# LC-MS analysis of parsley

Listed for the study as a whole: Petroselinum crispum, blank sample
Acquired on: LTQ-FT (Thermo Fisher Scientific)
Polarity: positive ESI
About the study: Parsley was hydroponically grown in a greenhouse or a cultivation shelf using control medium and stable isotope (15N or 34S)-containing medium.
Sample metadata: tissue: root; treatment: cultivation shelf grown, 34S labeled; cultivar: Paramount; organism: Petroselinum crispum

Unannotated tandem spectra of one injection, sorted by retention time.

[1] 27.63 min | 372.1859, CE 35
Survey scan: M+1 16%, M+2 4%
* (132.8849,6)
* (147.1523,5)
* (194.2027,3)
* (209.9467,18)
* (210.9229,8)
* (222.9297,32)
* (223.9513,12)
* (226.1982,11)
* (234.8014,3)
* (240.0402,4)
* (241.1586,8)
* (254.8009,5)
* (258.9794,43)
* (259.8127,10)
* (273.0903,4)
* (279.2527,4)
* (286.1624,7)
* (287.1724,11)
* (290.9838,4)
* (294.3353,6)
* (295.0041,100)
* (295.9032,36)
* (301.1371,8)
* (310.2524,7)
* (311.6807,5)
* (313.2620,7)
* (327.3944,9)
* (328.3853,6)
* (329.2648,12)
* (337.2684,7)
* (353.7824,50)
* (354.8863,93)
* (355.9093,22)
* (361.4065,18)
* (363.3033,4)
* (364.1748,18)

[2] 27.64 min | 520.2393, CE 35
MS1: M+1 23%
* (165.9854,100)
* (298.0559,4)
* (479.2155,4)
* (502.2966,10)
* (503.4408,4)
* (505.0964,3)
* (508.4562,7)
* (509.1636,5)

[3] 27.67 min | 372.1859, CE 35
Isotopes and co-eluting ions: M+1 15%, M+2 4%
* (115.0062,8)
* (163.0422,3)
* (192.9078,7)
* (223.0457,19)
* (240.0799,3)
* (240.9562,2)
* (258.0567,3)
* (258.8431,27)
* (276.7976,2)
* (294.9285,100)
* (353.8712,7)
* (354.8515,51)

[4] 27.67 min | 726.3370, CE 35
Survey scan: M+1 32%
* (262.8158,20)
* (312.0216,8)
* (343.2612,13)
* (394.2836,17)
* (410.9631,8)
* (414.2014,18)
* (446.2378,11)
* (469.9731,9)
* (578.1292,30)
* (594.2905,85)
* (597.2943,26)
* (610.6479,9)
* (635.1887,43)
* (683.8901,100)
* (702.3782,39)
* (707.7117,38)
* (708.7169,17)
* (714.3097,59)

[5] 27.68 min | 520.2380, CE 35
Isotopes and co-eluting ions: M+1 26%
* (166.0067,100)
* (298.1691,5)
* (391.1158,5)
* (476.4101,3)
* (480.3878,2)
* (502.2619,4)
* (508.2134,5)
* (508.9196,6)

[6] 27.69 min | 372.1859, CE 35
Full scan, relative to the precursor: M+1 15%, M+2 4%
* (134.0761,14)
* (174.9181,4)
* (192.9297,5)
* (210.2040,7)
* (211.1936,40)
* (211.9399,6)
* (222.8052,11)
* (224.2306,5)
* (255.0859,27)
* (259.0071,72)
* (260.1140,22)
* (270.0213,5)
* (277.7735,7)
* (280.7889,13)
* (283.9657,10)
* (286.7364,9)
* (294.8606,99)
* (296.0110,87)
* (300.3162,5)
* (301.2144,9)
* (312.1938,7)
* (313.0815,11)
* (318.3970,15)
* (321.3392,6)
* (325.2197,5)
* (327.2979,13)
* (328.1549,4)
* (331.7176,15)
* (337.1374,7)
* (340.9443,11)
* (341.8677,12)
* (348.7428,5)
* (355.2068,100)
* (355.8883,71)
* (356.6969,11)
* (364.4366,20)

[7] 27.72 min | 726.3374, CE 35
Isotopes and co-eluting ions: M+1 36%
* (223.1805,33)
* (233.0758,13)
* (295.0555,24)
* (369.0861,9)
* (371.3481,12)
* (382.3047,8)
* (411.0439,15)
* (496.3301,30)
* (528.3464,19)
* (532.6299,20)
* (539.2919,44)
* (548.8066,51)
* (562.8535,47)
* (610.4106,36)
* (658.8192,9)
* (660.2924,62)
* (690.6060,39)
* (702.7670,100)
* (708.3715,62)

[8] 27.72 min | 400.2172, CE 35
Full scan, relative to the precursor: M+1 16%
* (127.0355,3)
* (132.8505,2)
* (136.0462,5)
* (173.0612,3)
* (192.7706,2)
* (222.9108,7)
* (258.8558,12)
* (268.1864,100)
* (283.9472,4)
* (294.9922,18)
* (336.2568,3)
* (337.3539,4)
* (354.1954,4)
* (381.0548,5)
* (382.1808,12)
* (382.9616,4)
* (391.1184,4)

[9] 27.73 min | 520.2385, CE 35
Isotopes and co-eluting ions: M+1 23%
* (166.0222,100)
* (295.0423,4)
* (298.2346,8)

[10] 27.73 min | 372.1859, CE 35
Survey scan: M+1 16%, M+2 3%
* (145.0888,4)
* (146.0356,4)
* (150.1343,5)
* (161.0879,4)
* (172.9272,9)
* (174.0711,9)
* (186.0972,5)
* (199.1028,5)
* (210.9265,34)
* (223.0710,16)
* (232.9711,5)
* (241.1939,9)
* (255.1234,13)
* (260.0374,25)
* (278.1216,7)
* (283.1603,7)
* (284.1666,7)
* (292.0909,8)
* (293.7360,5)
* (294.8833,84)
* (296.0463,47)
* (302.2962,10)
* (309.2457,19)
* (328.0847,6)
* (336.2978,4)
* (341.0927,16)
* (343.8248,4)
* (347.8445,10)
* (354.1650,53)
* (354.9405,100)
* (355.7184,45)
* (356.9897,7)
* (358.0700,10)
* (363.6596,11)
* (364.2928,44)
* (367.2853,4)

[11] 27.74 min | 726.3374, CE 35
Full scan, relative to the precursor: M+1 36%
* (371.9742,20)
* (380.4499,18)
* (418.1403,18)
* (471.2447,27)
* (485.2023,28)
* (488.0816,13)
* (526.2025,30)
* (536.6642,34)
* (551.3364,12)
* (576.4954,30)
* (595.2307,34)
* (605.3540,34)
* (609.1113,22)
* (612.3129,36)
* (653.9039,40)
* (667.4280,38)
* (692.2172,68)
* (694.2327,100)

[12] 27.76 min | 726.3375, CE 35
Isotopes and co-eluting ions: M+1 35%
* (409.2162,18)
* (497.4495,39)
* (515.5648,12)
* (586.2656,10)
* (595.1117,20)
* (595.7130,19)
* (598.4170,19)
* (612.3770,3)
* (619.2031,58)
* (645.1985,6)
* (651.2144,5)
* (667.4286,10)
* (673.5842,11)
* (681.4088,26)
* (709.6111,100)

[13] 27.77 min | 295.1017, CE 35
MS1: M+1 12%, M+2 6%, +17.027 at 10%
* (96.9961,36)
* (114.9312,75)
* (126.9907,7)
* (132.9204,42)
* (144.9310,52)
* (160.9442,4)
* (162.9431,5)
* (169.1113,8)
* (175.0351,13)
* (177.0000,3)
* (193.0394,3)
* (195.1874,2)
* (204.8986,8)
* (217.0123,6)
* (222.8807,11)
* (229.0191,4)
* (231.2674,2)
* (232.9284,2)
* (241.0355,41)
* (249.1434,12)
* (250.0455,4)
* (259.0259,100)
* (277.0097,82)
* (278.2459,3)
* (285.7852,2)

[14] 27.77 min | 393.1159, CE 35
* (149.0664,12)
* (150.0996,6)
* (157.0134,3)
* (167.1624,3)
* (201.0862,5)
* (230.1485,12)
* (231.1043,12)
* (255.2633,2)
* (261.1570,57)
* (261.9686,2)
* (275.0107,100)
* (280.2535,7)
* (291.7620,7)
* (305.0885,2)
* (306.3231,2)
* (328.0086,4)
* (333.1837,3)
* (334.8104,4)
* (345.2202,3)
* (347.0677,2)
* (357.2317,5)
* (370.1634,2)
* (374.2853,11)
* (375.1442,18)
* (375.7628,3)
* (381.0720,4)
* (383.7304,6)

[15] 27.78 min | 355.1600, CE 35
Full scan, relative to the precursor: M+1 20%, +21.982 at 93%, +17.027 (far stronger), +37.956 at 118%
* (144.0701,9)
* (161.1180,8)
* (181.1278,9)
* (182.9947,9)
* (183.9585,18)
* (189.9913,20)
* (193.1671,18)
* (205.0184,9)
* (211.9703,16)
* (216.1108,25)
* (223.1664,23)
* (226.1794,12)
* (235.1494,12)
* (237.0128,10)
* (254.0819,42)
* (254.9742,18)
* (258.8295,7)
* (267.1345,64)
* (280.2197,10)
* (281.8962,27)
* (293.1230,17)
* (295.0709,37)
* (297.1588,9)
* (309.1957,19)
* (310.8531,30)
* (312.2054,9)
* (313.0862,8)
* (313.8034,16)
* (319.0896,25)
* (326.3857,43)
* (331.9027,42)
* (336.3592,45)
* (337.3077,100)
* (338.3057,27)
* (345.7015,27)
* (346.3776,31)

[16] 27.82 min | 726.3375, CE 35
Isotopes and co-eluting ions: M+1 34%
* (265.1087,42)
* (355.3321,23)
* (374.1243,15)
* (381.1717,19)
* (385.0851,22)
* (425.2090,15)
* (447.0329,24)
* (478.7812,14)
* (497.3500,31)
* (506.1212,27)
* (523.1864,52)
* (524.2096,37)
* (568.5648,10)
* (596.2238,17)
* (632.9245,64)
* (636.9739,29)
* (640.8704,19)
* (664.6996,13)
* (691.5042,34)
* (692.1993,12)
* (709.4583,28)
* (715.0115,100)

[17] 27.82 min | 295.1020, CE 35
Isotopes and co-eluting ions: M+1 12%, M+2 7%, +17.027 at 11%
* (96.9807,42)
* (114.9059,100)
* (117.1481,3)
* (124.0661,2)
* (126.9880,13)
* (132.9725,48)
* (139.1308,2)
* (145.1008,52)
* (150.8217,3)
* (160.9240,5)
* (163.0596,6)
* (168.9322,9)
* (174.8995,17)
* (186.9041,5)
* (193.0969,4)
* (205.0110,8)
* (208.9514,3)
* (217.0067,11)
* (222.9868,14)
* (228.8683,2)
* (241.0188,55)
* (244.0587,2)
* (249.0688,16)
* (250.0692,4)
* (259.0990,98)
* (266.9954,3)
* (276.3281,23)
* (277.0938,85)
* (278.0620,3)
* (285.2593,5)
* (286.2188,3)

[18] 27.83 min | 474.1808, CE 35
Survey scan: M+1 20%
* (213.0039,3)
* (230.9507,10)
* (248.8638,9)
* (356.9626,2)
* (374.1662,2)
* (374.9245,17)
* (392.9115,50)
* (410.8181,100)

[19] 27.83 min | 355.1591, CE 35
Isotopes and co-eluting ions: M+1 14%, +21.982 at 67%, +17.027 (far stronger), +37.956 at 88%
* (111.0348,10)
* (156.8499,8)
* (158.0251,12)
* (180.0826,12)
* (184.1479,15)
* (186.2228,12)
* (190.1753,76)
* (192.9124,20)
* (199.0515,8)
* (204.1246,10)
* (207.8457,12)
* (212.1032,8)
* (215.1995,9)
* (223.0223,27)
* (231.2128,27)
* (237.1091,36)
* (239.9999,10)
* (253.1697,9)
* (254.0909,27)
* (256.1058,13)
* (266.2449,37)
* (267.0783,33)
* (268.9993,15)
* (280.0162,38)
* (289.2130,49)
* (292.0626,25)
* (293.2906,36)
* (305.2952,21)
* (311.1157,34)
* (313.8717,28)
* (318.9234,8)
* (331.6694,55)
* (336.2017,21)
* (337.1243,100)
* (338.1926,39)
* (341.1934,34)

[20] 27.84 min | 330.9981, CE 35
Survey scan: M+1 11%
* (156.0710,4)
* (168.0486,3)
* (213.0176,5)
* (252.9865,5)
* (254.9539,3)
* (277.1655,3)
* (289.8438,100)
* (295.0162,2)
* (312.2810,16)
* (313.1631,12)
* (321.6963,4)

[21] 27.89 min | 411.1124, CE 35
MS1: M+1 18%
* (127.0426,3)
* (219.0210,3)
* (230.2648,3)
* (231.0753,22)
* (239.2469,2)
* (248.8753,4)
* (278.8928,3)
* (291.1112,3)
* (293.1382,3)
* (295.1722,2)
* (299.0511,5)
* (335.6731,3)
* (344.8621,2)
* (369.0187,3)
* (375.2224,18)
* (379.0132,4)
* (380.1575,17)
* (381.1409,26)
* (392.1989,13)
* (392.9645,100)
* (397.1741,3)

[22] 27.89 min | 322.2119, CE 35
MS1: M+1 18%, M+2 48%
* (234.1335,48)
* (251.1610,39)
* (305.2014,100)

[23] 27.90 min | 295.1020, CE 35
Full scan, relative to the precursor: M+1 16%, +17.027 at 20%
* (96.9696,38)
* (114.9160,93)
* (123.9261,2)
* (126.9891,6)
* (132.9410,39)
* (143.9879,2)
* (145.0121,49)
* (151.0542,3)
* (160.8449,5)
* (162.9377,5)
* (169.1382,9)
* (175.0340,19)
* (181.0239,2)
* (187.0380,9)
* (193.1538,3)
* (195.0723,3)
* (204.8983,7)
* (210.9967,4)
* (217.0498,5)
* (223.0641,11)
* (229.0857,3)
* (231.0818,3)
* (232.8683,2)
* (241.0274,47)
* (244.2176,3)
* (249.0873,19)
* (251.2119,3)
* (253.1601,4)
* (259.1853,100)
* (263.0744,4)
* (267.1338,2)
* (276.2687,24)
* (277.0708,98)
* (278.0721,2)
* (280.0220,3)
* (286.2399,8)

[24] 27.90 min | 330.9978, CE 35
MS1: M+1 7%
* (151.1126,2)
* (168.0603,3)
* (211.1719,2)
* (213.0917,5)
* (252.8830,3)
* (254.8806,3)
* (277.0724,2)
* (289.8622,100)
* (294.9997,3)
* (312.3169,14)
* (313.1372,14)
* (314.1637,2)

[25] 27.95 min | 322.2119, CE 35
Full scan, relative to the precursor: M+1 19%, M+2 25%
* (234.1030,43)
* (251.1193,38)
* (305.2123,100)

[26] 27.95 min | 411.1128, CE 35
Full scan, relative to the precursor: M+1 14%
* (126.9872,6)
* (166.1804,5)
* (167.0199,8)
* (213.2072,6)
* (219.2520,2)
* (230.9193,21)
* (235.1754,3)
* (247.1047,2)
* (248.8474,20)
* (263.1031,4)
* (276.7413,3)
* (278.1503,3)
* (279.2646,6)
* (281.2255,2)
* (291.2224,3)
* (298.6833,6)
* (313.9558,2)
* (314.9879,5)
* (329.1559,5)
* (335.2512,2)
* (336.3608,2)
* (351.3524,5)
* (356.3167,8)
* (357.3182,2)
* (362.3988,4)
* (365.4141,2)
* (369.2257,2)
* (372.2472,4)
* (375.2913,10)
* (379.2531,3)
* (380.1612,16)
* (381.1012,18)
* (388.7199,3)
* (393.1956,100)
* (396.1211,4)
* (402.2640,2)

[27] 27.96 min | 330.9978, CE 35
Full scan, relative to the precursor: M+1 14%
* (168.1143,4)
* (213.0709,2)
* (252.9399,5)
* (289.9766,100)
* (312.3884,16)
* (313.3178,10)
* (314.2180,4)

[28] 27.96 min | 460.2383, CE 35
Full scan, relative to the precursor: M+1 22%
* (148.1133,4)
* (166.1063,100)
* (178.0117,6)
* (231.1457,7)
* (233.1188,3)
* (236.1267,2)
* (245.1644,5)
* (248.2262,4)
* (252.8399,18)
* (258.9039,7)
* (282.8991,16)
* (294.7792,3)
* (297.0530,3)
* (298.1262,5)
* (313.3680,4)
* (314.0512,3)
* (319.2345,7)
* (327.0550,3)
* (328.2225,6)
* (329.2159,7)
* (331.1571,10)
* (336.9861,4)
* (340.2332,6)
* (342.0728,8)
* (344.1688,5)
* (356.2660,7)
* (369.9391,2)
* (372.3145,2)
* (394.3683,3)
* (414.8049,3)
* (415.6805,6)
* (416.3544,10)
* (441.3501,8)
* (442.3111,10)
* (443.3988,15)
* (451.3114,4)

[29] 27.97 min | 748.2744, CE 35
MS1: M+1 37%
* (234.1920,6)
* (269.2556,4)
* (305.3751,17)
* (322.3680,100)
* (365.3824,3)
* (410.3582,5)
* (430.2241,6)
* (525.8254,3)
* (556.0413,2)
* (601.6318,4)
* (616.0936,8)
* (625.1925,3)
* (630.3913,6)
* (712.5528,2)
* (729.0961,3)
* (730.4546,4)

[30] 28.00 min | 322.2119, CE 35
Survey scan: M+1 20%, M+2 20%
* (234.1329,44)
* (251.2129,40)
* (305.2080,100)

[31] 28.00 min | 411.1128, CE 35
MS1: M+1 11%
* (137.0197,3)
* (156.9415,3)
* (167.1072,4)
* (218.1690,3)
* (230.8620,20)
* (241.0506,2)
* (248.9849,17)
* (255.1637,4)
* (271.2859,3)
* (275.1432,3)
* (277.9558,4)
* (279.1152,6)
* (290.1010,3)
* (291.2198,4)
* (297.7026,3)
* (305.2428,3)
* (309.0261,3)
* (321.3068,4)
* (332.9754,3)
* (339.2836,3)
* (346.0313,4)
* (347.1939,7)
* (352.9888,5)
* (353.9119,4)
* (356.0934,7)
* (357.0845,12)
* (365.3130,4)
* (374.2918,12)
* (375.3143,18)
* (379.9878,3)
* (381.1151,38)
* (381.9082,8)
* (392.4185,36)
* (393.0969,100)
* (399.6571,7)
* (402.1043,14)

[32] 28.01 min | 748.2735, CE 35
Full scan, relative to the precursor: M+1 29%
* (234.2272,17)
* (251.1294,2)
* (300.0759,3)
* (305.3000,3)
* (321.0637,2)
* (322.2704,100)
* (324.3658,2)
* (484.1376,9)
* (619.2075,2)
* (729.8034,9)

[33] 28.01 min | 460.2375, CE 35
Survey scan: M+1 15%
* (148.1230,7)
* (166.1249,100)
* (199.9837,4)
* (217.1588,4)
* (231.0570,10)
* (241.0565,3)
* (253.0008,15)
* (259.0359,3)
* (262.0691,4)
* (282.7233,11)
* (298.6878,4)
* (301.1915,5)
* (309.9578,8)
* (313.2072,17)
* (326.9469,3)
* (328.1323,4)
* (340.2315,4)
* (342.0458,5)
* (343.0607,4)
* (345.1454,6)
* (346.0627,5)
* (353.1872,4)
* (368.0819,6)
* (369.9629,5)
* (389.2583,19)
* (400.1039,3)
* (406.2598,3)
* (415.2202,4)
* (416.3148,13)
* (427.1465,4)
* (437.8492,8)
* (441.7391,25)
* (442.4302,15)
* (443.4237,11)
* (445.7789,9)
* (452.0649,6)

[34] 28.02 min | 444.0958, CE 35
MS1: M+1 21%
* (198.9796,4)
* (227.0567,4)
* (282.0786,100)
* (325.6788,2)
* (328.3056,3)
* (329.1607,4)
* (379.9842,2)
* (434.8188,2)

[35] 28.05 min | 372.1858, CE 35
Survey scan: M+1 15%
* (114.9655,9)
* (133.0143,3)
* (150.1483,4)
* (162.9931,4)
* (192.9392,8)
* (222.8601,36)
* (239.9817,2)
* (241.0662,3)
* (258.1149,9)
* (258.8686,33)
* (276.8634,2)
* (295.1636,100)
* (309.1543,4)
* (353.9234,19)
* (354.9033,77)

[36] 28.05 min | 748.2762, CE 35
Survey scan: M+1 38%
* (234.0267,9)
* (260.1364,5)
* (322.2440,100)
* (323.1458,5)
* (357.3771,2)
* (389.1728,4)
* (484.3231,4)
* (535.8940,6)
* (544.2809,5)
* (549.3620,8)
* (583.3670,2)
* (598.3760,4)
* (600.5379,3)
* (616.2780,17)
* (659.7189,10)
* (696.4869,4)
* (712.5746,6)
* (718.8779,2)
* (730.6442,3)

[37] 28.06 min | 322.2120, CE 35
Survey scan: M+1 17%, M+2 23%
* (212.0965,4)
* (234.1968,2)
* (235.1266,6)
* (252.1201,6)
* (268.1471,100)
* (306.1936,22)
* (307.2209,5)

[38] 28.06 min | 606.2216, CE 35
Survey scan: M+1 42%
* (212.9549,5)
* (231.0517,10)
* (248.9861,7)
* (327.2266,3)
* (345.3181,3)
* (356.1938,2)
* (363.0679,2)
* (374.4635,6)
* (375.2252,9)
* (380.9688,14)
* (392.8406,35)
* (410.2998,12)
* (410.9249,100)
* (456.4626,9)
* (457.1826,3)
* (473.3674,71)
* (474.4645,21)
* (525.0412,3)
* (542.7606,4)
* (544.3784,2)
* (557.1124,3)
* (569.9908,3)
* (587.3013,9)
* (588.2986,9)
* (589.5558,3)
* (591.8242,3)

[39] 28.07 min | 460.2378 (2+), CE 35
* (148.0846,10)
* (166.0878,100)
* (178.1373,9)
* (211.7371,7)
* (252.8206,36)
* (262.4615,13)
* (281.0164,6)
* (282.7615,11)
* (284.2872,9)
* (298.2478,19)
* (308.5818,7)
* (313.2381,22)
* (318.9851,8)
* (329.2626,10)
* (337.3157,7)
* (341.7933,14)
* (344.3877,11)
* (356.1648,15)
* (365.6818,6)
* (372.3141,14)
* (374.1937,8)
* (379.1267,7)
* (389.0749,10)
* (400.6129,10)
* (402.1061,5)
* (415.2475,10)
* (416.0966,11)
* (418.9782,7)
* (441.1964,8)
* (442.2614,46)
* (443.3440,26)
* (495.4630,9)
* (582.2875,6)
* (732.6095,6)
* (787.0521,6)
* (804.4703,16)

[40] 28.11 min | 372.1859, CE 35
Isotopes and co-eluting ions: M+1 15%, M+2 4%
* (115.0008,8)
* (163.0713,3)
* (192.8555,10)
* (222.2459,2)
* (222.9501,29)
* (240.0881,3)
* (241.0480,3)
* (258.2967,8)
* (258.9629,24)
* (277.0182,2)
* (295.0480,100)
* (353.1216,3)
* (354.0742,10)
* (354.8210,63)
